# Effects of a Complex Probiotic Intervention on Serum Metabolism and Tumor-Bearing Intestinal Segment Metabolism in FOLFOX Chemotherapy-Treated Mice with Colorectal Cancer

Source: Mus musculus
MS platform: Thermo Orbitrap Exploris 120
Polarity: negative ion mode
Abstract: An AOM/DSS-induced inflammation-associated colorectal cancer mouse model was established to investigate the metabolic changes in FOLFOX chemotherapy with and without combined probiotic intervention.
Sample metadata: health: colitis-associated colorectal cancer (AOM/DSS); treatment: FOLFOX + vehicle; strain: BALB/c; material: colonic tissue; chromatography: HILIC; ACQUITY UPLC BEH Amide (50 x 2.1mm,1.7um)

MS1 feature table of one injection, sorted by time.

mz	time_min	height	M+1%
220.887	3.26	1.5e5	-
179.056	3.27	5.7e5	-
209.066	3.27	3.9e5	-
290.087	3.27	3.1e5	-
458.908	3.27	1.9e5	-
345.140	3.27	1.5e5	-
254.015	3.29	1.3e6	-
190.015	3.29	1.2e6	-
192.989	3.29	9.3e5	-
262.954	3.29	8.1e5	-
360.988	3.29	5.6e5	-
415.230	3.29	5.5e5	-
236.004	3.29	4.4e5	-
165.019	3.29	3.6e5	-
378.103	3.29	3.1e5	-
306.039	3.29	3.1e5	-
135.970	3.29	2.4e5	-
278.986	3.29	2.3e5	-
220.944	3.29	1.9e5	-
238.993	3.29	1.5e5	-
175.072	3.30	1.3e6	-
216.098	3.30	5.7e5	-
590.965	3.30	5.5e5	-
426.960	3.30	5.0e5	-
130.051	3.30	4.6e5	-
672.968	3.30	3.7e5	-
604.017	3.31	9.7e5	-
456.044	3.31	8.3e5	-
522.015	3.31	7.8e5	-
374.041	3.31	7.6e5	-
161.056	3.31	7.6e5	-
538.046	3.31	6.7e5	-
88.043	3.31	2.0e5	-
696.987	3.32	1.6e6	-
614.984	3.32	1.5e6	-
580.057	3.32	1.2e6	-
639.954	3.32	1.2e6	17
594.988	3.32	1.2e6	-
606.968	3.32	1.0e6	37
141.025	3.32	1.0e6	-
647.970	3.32	9.8e5	-
553.986	3.32	9.5e5	-
662.060	3.32	8.5e5	-
686.020	3.32	8.2e5	-
774.938	3.32	6.9e5	-
815.940	3.32	6.4e5	-
729.974	3.32	6.0e5	-
688.972	3.32	5.7e5	58
884.953	3.32	5.6e5	-
700.953	3.32	4.7e5	-
897.946	3.32	4.4e5	-
681.457	3.32	4.4e5	65
763.459	3.32	3.6e5	119
658.971	3.32	3.6e5	-
822.977	3.32	3.4e5	-
554.488	3.32	2.8e5	-
898.937	3.32	2.4e5	-
740.974	3.32	2.4e5	-
337.235	3.32	2.0e5	-
385.235	3.32	1.5e5	-
586.972	3.33	1.8e6	-
668.975	3.33	1.7e6	42
615.992	3.33	1.7e6	15
903.002	3.33	1.6e6	31
709.977	3.33	1.5e6	45
844.961	3.33	1.4e6	28
373.009	3.33	1.3e6	-
926.963	3.33	1.3e6	20
663.497	3.33	1.2e6	-
697.994	3.33	1.2e6	54
750.978	3.33	1.1e6	-
291.006	3.33	1.1e6	-
721.956	3.33	1.0e6	31
985.006	3.33	1.0e6	-
402.998	3.33	1.0e6	-
791.979	3.33	9.6e5	-
778.990	3.33	9.1e5	62
803.959	3.33	8.7e5	32
798.482	3.33	8.5e5	-
533.989	3.33	7.9e5	41
485.001	3.33	7.9e5	-
455.012	3.33	7.5e5	-
635.989	3.33	7.0e5	-
1008.967	3.33	6.8e5	-
885.962	3.33	6.5e5	-
839.482	3.33	6.1e5	-
692.518	3.33	6.0e5	-
320.996	3.33	6.0e5	-
616.494	3.33	5.9e5	45
628.475	3.33	5.7e5	-
657.495	3.33	5.4e5	-
70.337	3.33	5.3e5	-
567.004	3.33	5.2e5	-
880.486	3.33	5.2e5	-
860.992	3.33	5.2e5	-
832.981	3.33	5.2e5	-
389.999	3.33	4.8e5	-
537.014	3.33	4.7e5	-
998.014	3.33	4.6e5	-
950.924	3.33	4.6e5	-
856.942	3.33	4.5e5	-
587.473	3.33	4.4e5	-
575.493	3.33	4.2e5	-
257.074	3.33	4.0e5	-
553.009	3.33	3.8e5	-
722.458	3.33	3.7e5	89
938.945	3.33	3.6e5	-
673.025	3.33	3.5e5	-
741.952	3.33	3.5e5	-
904.981	3.33	3.3e5	-
739.497	3.33	3.3e5	-
966.957	3.33	3.2e5	72
792.479	3.33	3.2e5	-
512.985	3.33	3.2e5	-
73.000	3.33	3.1e5	-
116.972	3.33	3.1e5	-
804.461	3.33	3.1e5	89
649.008	3.33	2.8e5	-
648.472	3.33	2.7e5	-
82.004	3.33	2.7e5	-
676.992	3.33	2.4e5	-
155.032	3.33	2.4e5	-
472.002	3.33	2.3e5	-
754.971	3.33	1.9e5	-
836.975	3.33	1.6e5	-
810.045	3.34	1.7e6	-
564.037	3.34	1.5e6	-
562.057	3.34	1.4e6	-
234.046	3.34	1.4e6	-
246.108	3.34	1.1e6	-
745.500	3.34	1.0e6	-
704.499	3.34	1.0e6	45
528.064	3.34	1.0e6	-
974.050	3.34	7.8e5	-
622.495	3.34	7.4e5	-
651.517	3.34	7.2e5	-
716.479	3.34	7.2e5	-
482.034	3.34	7.0e5	-
757.481	3.34	6.9e5	-
580.505	3.34	6.5e5	-
171.027	3.34	6.3e5	-
633.487	3.34	5.8e5	-
827.502	3.34	5.8e5	-
750.023	3.34	5.5e5	-
668.021	3.34	4.9e5	-
644.059	3.34	4.9e5	-
674.489	3.34	4.8e5	-
610.067	3.34	4.8e5	-
834.006	3.34	4.7e5	-
255.109	3.34	4.6e5	-
592.485	3.34	4.6e5	-
715.491	3.34	4.3e5	-
209.004	3.34	4.1e5	-
769.463	3.34	3.8e5	-
832.027	3.34	3.6e5	-
586.019	3.34	3.5e5	-
663.998	3.34	2.4e5	-
622.998	3.34	2.4e5	-
365.030	3.34	2.2e5	-
282.056	3.35	1.5e6	-
259.090	3.35	1.1e6	-
119.016	3.35	8.9e5	-
179.038	3.35	7.6e5	-
152.044	3.35	7.4e5	-
187.108	3.35	7.4e5	-
213.016	3.35	6.8e5	-
232.093	3.35	6.7e5	-
752.007	3.35	4.2e5	-
581.494	3.35	4.0e5	-
634.476	3.35	3.4e5	-
727.472	3.35	3.0e5	-
166.983	3.35	2.9e5	-
810.462	3.35	2.8e5	-
686.469	3.35	2.2e5	-
692.071	3.35	2.1e5	-
363.250	3.35	1.8e5	-
361.235	3.35	1.7e5	-
701.454	3.35	1.7e5	-
74.024	3.36	1.7e6	-
195.050	3.36	1.5e6	-
155.001	3.36	9.2e5	-
87.008	3.36	6.8e5	-
675.478	3.36	4.9e5	-
147.029	3.36	4.7e5	-
122.022	3.36	4.6e5	-
190.035	3.36	4.6e5	-
595.489	3.36	3.0e5	-
551.484	3.36	2.8e5	-
171.077	3.36	2.4e5	-
728.460	3.36	2.2e5	-
468.043	3.36	2.1e5	-
593.475	3.36	1.9e5	-
102.019	3.36	1.7e5	-
165.040	3.37	1.6e6	-
172.957	3.37	1.2e6	-
191.019	3.37	1.1e6	-
545.970	3.37	1.1e6	-
154.947	3.37	8.1e5	-
565.966	3.37	7.8e5	35
155.020	3.37	7.4e5	-
182.031	3.37	7.1e5	-
868.923	3.37	5.4e5	37
173.008	3.37	4.8e5	-
692.936	3.37	4.7e5	-
659.949	3.37	4.5e5	-
281.107	3.37	4.4e5	-
802.951	3.37	4.2e5	-
640.456	3.37	3.5e5	-
154.036	3.37	3.3e5	-
94.980	3.37	3.0e5	-
745.917	3.37	3.0e5	-
546.472	3.37	2.9e5	-
158.043	3.37	2.6e5	-
233.029	3.37	2.5e5	-
827.920	3.37	2.3e5	60
111.008	3.37	1.9e5	-
775.930	3.37	1.8e5	-
775.441	3.37	1.7e5	-
147.946	3.37	1.6e5	-
892.884	3.37	1.5e5	-
909.923	3.37	1.5e5	-
131.046	3.38	1.7e6	-
131.034	3.38	9.2e5	-
75.008	3.38	7.1e5	-
618.949	3.38	6.3e5	-
504.969	3.38	5.8e5	-
786.919	3.38	5.4e5	36
101.980	3.38	4.6e5	-
733.937	3.38	4.0e5	51
116.928	3.38	3.5e5	-
712.931	3.38	2.3e5	-
483.964	3.38	2.3e5	-
619.450	3.38	2.0e5	-
753.936	3.38	1.9e5	-
693.436	3.38	1.8e5	-
532.981	3.40	1.5e6	-
450.978	3.40	1.4e6	12
220.118	3.40	9.5e5	-
557.951	3.40	6.4e5	-
651.935	3.40	4.9e5	41
569.932	3.40	3.6e5	-
671.932	3.40	3.0e5	-
112.985	3.40	2.1e5	-
810.881	3.40	2.0e5	-
558.452	3.40	1.9e5	-
598.953	3.41	1.4e6	-
638.945	3.41	4.7e5	-
720.949	3.41	3.8e5	-
663.915	3.41	2.9e5	-
201.087	3.41	2.7e5	-
630.930	3.41	2.7e5	-
589.928	3.41	2.7e5	-
556.942	3.41	2.0e5	-
675.896	3.41	2.0e5	-
757.899	3.41	1.9e5	-
578.449	3.41	1.6e5	-
634.895	3.41	1.6e5	-
368.975	3.42	9.7e5	8
516.950	3.42	8.4e5	15
704.917	3.42	5.9e5	21
577.946	3.42	5.1e5	-
524.966	3.42	4.8e5	-
434.947	3.42	4.7e5	-
142.995	3.42	3.3e5	-
599.454	3.42	2.7e5	-
352.944	3.42	2.3e5	-
548.927	3.42	2.2e5	-
540.911	3.42	2.2e5	-
329.987	3.42	1.9e5	-
312.001	3.43	8.2e5	-
121.029	3.43	7.8e5	-
290.019	3.43	7.5e5	-
286.973	3.43	5.6e5	-
610.933	3.43	4.8e5	-
536.946	3.43	4.2e5	-
204.970	3.43	3.6e5	-
249.996	3.43	2.3e5	-
581.912	3.43	2.0e5	-
475.948	3.43	1.8e5	-
259.129	3.43	1.7e5	-
642.910	3.43	1.6e5	-
744.910	3.43	1.5e5	-
507.925	3.43	1.5e5	-
611.435	3.43	1.5e5	-
622.914	3.44	4.8e5	-
232.093	3.44	4.2e5	-
227.066	3.44	3.5e5	-
202.083	3.44	3.0e5	-
528.930	3.44	2.8e5	-
728.878	3.44	2.3e5	-
716.897	3.44	1.7e5	-
100.985	3.44	1.6e5	-
683.910	3.44	1.6e5	-
495.944	3.44	1.5e5	-
239.076	3.45	5.8e5	-
402.035	3.45	3.4e5	-
241.093	3.45	2.9e5	-
360.025	3.45	2.1e5	-
225.098	3.45	1.9e5	-
242.051	3.45	1.6e5	-
601.908	3.45	1.5e5	-
156.027	3.46	1.3e6	-
320.033	3.46	3.2e5	-
238.030	3.46	2.7e5	-
635.960	3.46	1.6e5	-
606.939	3.46	1.4e5	-
161.056	3.47	8.0e5	-
246.033	3.47	2.0e5	-
194.905	3.47	1.9e5	-
630.958	3.47	1.9e5	-
594.959	3.47	1.5e5	-
164.038	3.50	1.9e5	-
466.952	3.50	1.6e5	-
242.114	3.50	1.6e5	-
166.996	3.50	1.6e5	-
599.957	3.50	1.5e5	-
105.037	3.51	6.1e5	-
204.033	3.51	5.6e5	-
218.077	3.51	4.9e5	-
344.957	3.51	2.6e5	-
248.998	3.51	2.3e5	-
548.955	3.51	1.8e5	-
524.994	3.51	1.7e5	-
126.056	3.51	1.5e5	-
262.056	3.51	1.5e5	-
331.001	3.51	1.5e5	-
426.960	3.52	3.1e5	-
442.155	3.52	2.0e5	-
390.100	3.53	6.3e5	13
661.039	3.53	4.9e5	-
743.042	3.53	2.9e5	-
228.098	3.53	2.4e5	-
472.104	3.53	2.3e5	-
273.119	3.53	1.6e5	-
473.073	3.54	1.3e6	-
413.052	3.54	1.1e6	12
495.054	3.54	7.2e5	19
202.083	3.54	5.9e5	-
555.075	3.54	5.8e5	18
579.037	3.54	4.4e5	-
581.102	3.54	4.3e5	-
371.041	3.54	4.1e5	-
641.123	3.54	3.7e5	24
555.189	3.54	3.5e5	-
577.057	3.54	3.5e5	-
747.087	3.54	3.2e5	-
497.034	3.54	3.2e5	-
637.078	3.54	3.0e5	-
286.101	3.54	2.7e5	-
665.084	3.54	2.7e5	-
723.126	3.54	2.4e5	-
259.093	3.54	2.3e5	-
663.105	3.54	2.2e5	-
583.082	3.54	2.1e5	-
829.090	3.54	1.8e5	-
391.070	3.55	1.6e6	12
309.067	3.55	1.6e6	10
127.051	3.55	1.3e6	-
395.115	3.55	1.3e6	-
331.049	3.55	1.2e6	10
477.117	3.55	1.1e6	17
528.203	3.55	8.7e5	23
559.120	3.55	8.5e5	20
417.096	3.55	6.3e5	-
499.099	3.55	6.0e5	-
335.094	3.55	5.6e5	-
481.162	3.55	5.0e5	-
289.038	3.55	4.5e5	-
319.077	3.55	3.0e5	-
146.059	3.55	2.3e5	-
282.120	3.55	2.3e5	-
357.075	3.55	2.2e5	-
229.043	3.55	2.2e5	-
439.079	3.55	2.1e5	-
337.088	3.55	1.8e5	-
347.022	3.55	1.6e5	-
429.025	3.55	1.5e5	-
265.020	3.55	1.5e5	-
102.056	3.56	1.2e6	-
142.998	3.56	3.0e5	-
518.094	3.56	2.6e5	-
436.091	3.56	2.1e5	-
354.088	3.56	1.9e5	-
299.096	3.57	1.6e6	10
231.059	3.57	1.3e6	9
258.070	3.57	1.0e6	7
186.038	3.57	9.4e5	-
113.035	3.57	5.2e5	-
487.176	3.57	4.0e5	16
285.081	3.57	3.0e5	-
350.043	3.57	2.9e5	-
463.102	3.57	2.8e5	-
432.046	3.57	2.8e5	-
144.027	3.57	2.6e5	-
381.099	3.57	2.5e5	-
545.105	3.57	2.3e5	-
153.027	3.57	2.1e5	-
108.093	3.57	2.0e5	-
278.051	3.57	1.9e5	-
290.022	3.57	1.9e5	-
